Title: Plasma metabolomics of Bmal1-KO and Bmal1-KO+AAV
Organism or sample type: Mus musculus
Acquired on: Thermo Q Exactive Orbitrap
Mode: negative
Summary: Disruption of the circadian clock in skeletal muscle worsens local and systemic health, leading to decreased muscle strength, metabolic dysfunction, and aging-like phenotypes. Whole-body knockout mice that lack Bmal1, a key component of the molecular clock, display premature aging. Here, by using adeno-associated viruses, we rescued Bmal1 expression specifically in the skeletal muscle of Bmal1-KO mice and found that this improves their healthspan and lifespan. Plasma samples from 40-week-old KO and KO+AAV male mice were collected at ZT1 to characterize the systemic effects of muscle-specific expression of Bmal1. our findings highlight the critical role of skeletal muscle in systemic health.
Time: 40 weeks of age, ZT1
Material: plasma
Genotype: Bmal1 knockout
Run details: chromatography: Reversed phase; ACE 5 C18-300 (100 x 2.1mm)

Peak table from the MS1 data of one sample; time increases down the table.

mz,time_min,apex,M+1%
307.976,0.83,2.9e5,-
194.985,0.83,2.8e5,-
421.897,0.83,2.7e5,-
229.047,0.83,1.7e5,-
262.029,0.83,1.7e5,-
231.062,0.83,1.7e5,-
211.069,0.83,1.7e5,-
442.676,0.83,1.6e5,-
278.997,0.83,1.6e5,-
541.809,0.83,1.4e5,-
436.634,0.83,1.2e5,-
464.642,0.83,1.2e5,-
349.961,0.83,4.3e5,-
285.004,0.83,3.6e5,-
276.832,0.83,3.1e5,-
201.802,0.83,1.4e5,-
382.720,0.83,1.3e5,-
115.088,0.83,1.1e5,-
220.983,0.83,1.1e5,-
377.085,0.83,4.7e5,-
247.040,0.83,1.3e5,-
335.055,0.83,1.2e5,-
176.092,0.83,1.1e5,-
357.839,0.83,1.1e5,-
250.947,0.83,1.0e5,-
115.004,0.84,8.7e5,-
187.019,0.84,4.9e5,-
184.863,0.84,3.4e5,-
333.059,0.84,3.4e5,-
178.975,0.84,2.5e5,-
244.040,0.84,1.6e5,-
214.700,0.84,1.6e5,-
347.995,0.84,1.2e5,-
280.031,0.84,1.1e5,-
280.067,0.84,1.0e5,-
306.932,0.84,4.0e5,-
278.829,0.84,3.3e5,-
111.020,0.84,1.4e5,-
132.066,0.84,1.3e5,-
154.012,0.84,1.2e5,-
